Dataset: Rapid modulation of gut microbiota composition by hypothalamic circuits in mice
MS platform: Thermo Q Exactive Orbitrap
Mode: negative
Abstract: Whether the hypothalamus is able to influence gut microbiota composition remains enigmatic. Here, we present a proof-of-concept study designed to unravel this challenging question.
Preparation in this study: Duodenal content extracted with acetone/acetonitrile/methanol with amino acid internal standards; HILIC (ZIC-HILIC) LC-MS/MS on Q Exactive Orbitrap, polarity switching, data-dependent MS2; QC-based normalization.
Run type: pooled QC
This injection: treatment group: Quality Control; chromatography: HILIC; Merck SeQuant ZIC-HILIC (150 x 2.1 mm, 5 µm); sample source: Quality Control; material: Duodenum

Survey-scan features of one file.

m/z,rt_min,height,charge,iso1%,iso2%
168.8880,20.08,1.2e5,-,-,-
313.0983,20.08,8.3e4,-,-,-
172.9587,20.08,5.3e4,-,-,-
62.9854,20.08,5.0e4,-,-,-
206.9221,20.08,4.4e4,-,-,-
187.8730,20.13,4.8e4,-,-,-
235.9264,20.13,3.9e4,-,-,-
343.8943,20.13,3.9e4,-,-,-
240.9024,20.13,3.6e4,-,-,-
188.8587,20.13,3.0e4,-,-,-
90.9809,20.18,4.7e5,-,-,-
182.9976,20.18,7.9e4,-,-,-
82.9466,20.18,4.4e4,-,-,-
173.0577,20.24,2.5e4,-,-,-
276.9238,20.29,6.4e4,-,-,-
91.0275,20.34,4.4e5,-,-,-
242.9436,20.34,3.2e5,-,-,-
208.9369,20.34,2.2e5,-,-,-
310.9311,20.34,9.4e4,-,-,-
186.8649,20.34,5.8e4,-,-,-
303.9598,20.34,5.2e4,-,-,-
152.9972,20.34,4.3e4,-,-,-
248.0778,20.34,4.3e4,-,-,-
140.0366,20.34,4.2e4,-,-,-
176.9613,20.34,4.0e4,-,-,-
146.9245,20.34,3.7e4,-,-,-
143.0724,20.34,3.5e4,-,-,-
220.9629,20.34,3.2e4,-,-,-
236.9539,20.34,3.1e4,-,-,-
191.9471,20.40,4.9e5,-,-,-
90.9859,20.40,8.6e4,-,-,-
210.9322,20.40,4.7e4,-,-,-
164.9283,20.45,1.9e5,-,-,-
173.0941,20.45,4.5e4,-,-,-
304.9140,20.50,1.7e5,-,-,-
259.9334,20.50,1.5e5,-,-,-
321.9041,20.50,9.0e4,-,-,-
320.8866,20.50,6.9e4,-,-,-
178.9499,20.50,6.6e4,-,-,-
372.9016,20.50,6.2e4,-,-,-
188.9726,20.50,4.9e4,-,-,-
218.9828,20.56,1.8e5,-,-,-
90.9934,20.56,1.7e5,-,-,-
91.0163,20.56,1.2e5,-,-,-
235.9727,20.56,7.9e4,-,-,-
166.9254,20.56,6.8e4,-,-,-
348.9403,20.56,5.3e4,-,-,-
249.9050,20.61,4.5e4,-,-,-
174.8298,20.61,4.3e4,-,-,-
344.9115,20.61,3.4e4,-,-,-
296.9816,20.61,3.2e4,-,-,-
225.9270,20.67,3.5e5,-,-,-
170.8342,20.67,1.9e5,-,-,-
168.8372,20.67,1.9e5,-,-,-
181.9184,20.67,1.1e5,-,-,-
286.9697,20.67,8.4e4,-,-,-
175.9604,20.67,8.3e4,-,-,-
172.8312,20.67,8.0e4,-,-,-
198.9082,20.67,7.3e4,-,-,-
232.9149,20.67,6.8e4,-,-,-
183.9153,20.67,6.2e4,-,-,-
197.8528,20.67,6.2e4,-,-,-
327.9211,20.67,6.0e4,-,-,-
403.3068,20.67,5.0e4,-,-,-
90.9116,20.67,4.3e4,-,-,-
126.0210,20.72,4.0e4,-,-,-
155.8754,20.72,3.5e4,-,-,-
195.8559,20.77,4.8e4,-,-,-
185.0938,20.77,4.2e4,-,-,-
229.0061,20.88,6.9e4,-,-,-
146.9733,20.88,6.2e4,-,-,-
171.0786,20.88,4.1e4,-,-,-
118.9053,20.88,3.9e4,-,-,-
90.9812,20.93,4.3e5,-,-,-
68.9958,20.93,3.1e5,-,-,-
182.9977,20.93,9.2e4,-,-,-
91.0195,20.93,9.0e4,-,-,-
172.8688,20.93,8.8e4,-,-,-
228.0645,20.93,4.5e4,-,-,-
337.8767,20.93,2.5e4,-,-,-
248.0778,20.93,2.3e4,-,-,-
178.9214,20.99,3.4e4,-,-,-
115.0413,21.04,8.0e4,-,-,-
136.9111,21.04,4.5e4,-,-,-
143.0724,21.04,4.1e4,-,-,-
174.0419,21.04,3.5e4,-,-,-
238.9321,21.04,2.9e4,-,-,-
91.9908,21.09,7.9e4,-,-,-
187.8726,21.09,6.1e4,-,-,-
221.9034,21.09,4.0e4,-,-,-
91.0273,21.20,4.7e5,-,-,-
88.0412,21.20,6.3e4,-,-,-
190.0189,21.20,3.7e4,-,-,-
154.0634,21.20,3.5e4,-,-,-
197.8086,21.26,2.1e5,-,-,-
90.9798,21.26,1.9e5,-,-,-
199.8057,21.26,1.0e5,-,-,-
289.0676,21.26,6.6e4,-,-,-
199.8876,21.26,6.1e4,-,-,-
112.0417,21.26,5.0e4,-,-,-
116.0729,21.26,4.6e4,-,-,-
181.0377,21.26,4.5e4,-,-,-
96.0100,21.26,4.0e4,-,-,-
191.8628,21.26,4.0e4,-,-,-
292.9866,21.26,3.0e4,-,-,-
68.9958,21.31,3.2e5,-,-,-
187.8529,21.31,6.5e4,-,-,-
346.0563,21.31,3.6e4,-,-,-
205.8403,21.31,3.0e4,-,-,-
219.8459,21.31,2.7e4,-,-,-
187.0984,21.36,4.1e4,-,-,-
219.0149,21.41,5.5e4,-,-,-
213.9115,21.41,4.6e4,-,-,-
178.9782,21.47,4.4e4,-,-,-
125.8741,21.47,3.6e4,-,-,-
91.0281,21.52,4.0e5,-,-,-
248.8873,21.52,5.0e4,-,-,-
191.8626,21.52,4.3e4,-,-,-
88.0045,21.52,4.3e4,-,-,-
170.9454,21.57,5.1e4,-,-,-
240.9111,21.63,8.0e4,-,-,-
172.9865,21.63,3.2e4,-,-,-
262.8829,21.63,3.1e4,-,-,-
90.9810,21.68,4.5e5,-,-,-
146.9246,21.68,4.9e4,-,-,-
401.2915,21.68,4.6e4,-,-,-
62.9854,21.68,3.8e4,-,-,-
185.0938,21.68,2.4e4,-,-,-
209.0673,21.74,3.0e5,-,-,-
161.0466,21.74,2.4e5,-,-,-
148.0450,21.74,2.1e5,-,-,-
90.9940,21.74,1.4e5,-,-,-
123.0628,21.74,1.3e5,-,-,-
187.1096,21.74,1.0e5,-,-,-
179.0573,21.74,9.2e4,-,-,-
74.0249,21.74,5.9e4,-,-,-
147.0310,21.74,5.9e4,-,-,-
84.9437,21.74,4.3e4,-,-,-
313.0984,21.74,4.3e4,-,-,-
255.9220,21.74,3.6e4,-,-,-
195.8117,21.79,1.3e5,-,-,-
159.0786,21.79,1.1e5,-,-,-
144.0677,21.79,7.5e4,-,-,-
246.9878,21.79,5.5e4,-,-,-
132.0679,21.79,4.5e4,-,-,-
327.2332,21.79,4.1e4,-,-,-
232.9322,21.79,3.7e4,-,-,-
187.0985,21.84,5.8e4,-,-,-
192.0674,21.84,5.5e4,-,-,-
156.0677,21.84,5.0e4,-,-,-
209.9197,21.84,4.1e4,-,-,-
182.8976,21.84,3.9e4,-,-,-
265.8770,21.84,3.8e4,-,-,-
185.0575,21.84,2.7e4,-,-,-
400.2787,21.90,5.6e4,-,-,-
137.0467,21.90,4.3e4,-,-,-
92.0107,21.95,9.8e4,-,-,-
216.8842,21.95,3.9e4,-,-,-
192.8564,21.95,3.9e4,-,-,-
143.0362,22.00,4.3e4,-,-,-
214.9540,22.00,2.9e4,-,-,-
91.0271,22.06,4.4e5,-,-,-
165.0427,22.06,1.0e5,-,-,-
115.0161,22.06,3.6e4,-,-,-
90.9807,22.11,4.1e5,-,-,-
159.0674,22.11,4.6e4,-,-,-
172.9588,22.16,5.0e4,-,-,-
82.9466,22.16,4.0e4,-,-,-
130.0885,22.22,4.3e5,-,-,-
87.0094,22.22,3.9e5,-,-,-
129.0326,22.22,5.4e4,-,-,-
128.8793,22.22,5.1e4,-,-,-
239.0779,22.22,3.6e4,-,-,-
179.9037,22.22,3.0e4,-,-,-
126.8822,22.27,6.1e4,-,-,-
170.8850,22.27,4.6e4,-,-,-
136.9111,22.27,4.6e4,-,-,-
401.8987,22.27,3.8e4,-,-,-
224.0416,22.27,3.4e4,-,-,-
62.9853,22.27,3.1e4,-,-,-
213.9173,22.27,3.0e4,-,-,-
136.0357,22.32,7.9e4,-,-,-
125.0257,22.32,6.1e4,-,-,-
107.9951,22.32,6.1e4,-,-,-
119.0362,22.32,5.8e4,-,-,-
173.0941,22.32,5.7e4,-,-,-
165.8376,22.32,5.3e4,-,-,-
189.8707,22.32,5.0e4,-,-,-
217.8779,22.32,4.9e4,-,-,-
140.0366,22.32,4.7e4,-,-,-
207.8374,22.32,4.4e4,-,-,-
82.9466,22.32,3.8e4,-,-,-
152.9971,22.32,3.4e4,-,-,-
216.8849,22.38,4.3e4,-,-,-
125.8738,22.38,4.2e4,-,-,-
182.8976,22.38,3.9e4,-,-,-
292.9867,22.38,3.3e4,-,-,-
68.9958,22.43,3.0e5,-,-,-
91.0150,22.43,1.0e5,-,-,-
182.9976,22.43,8.7e4,-,-,-
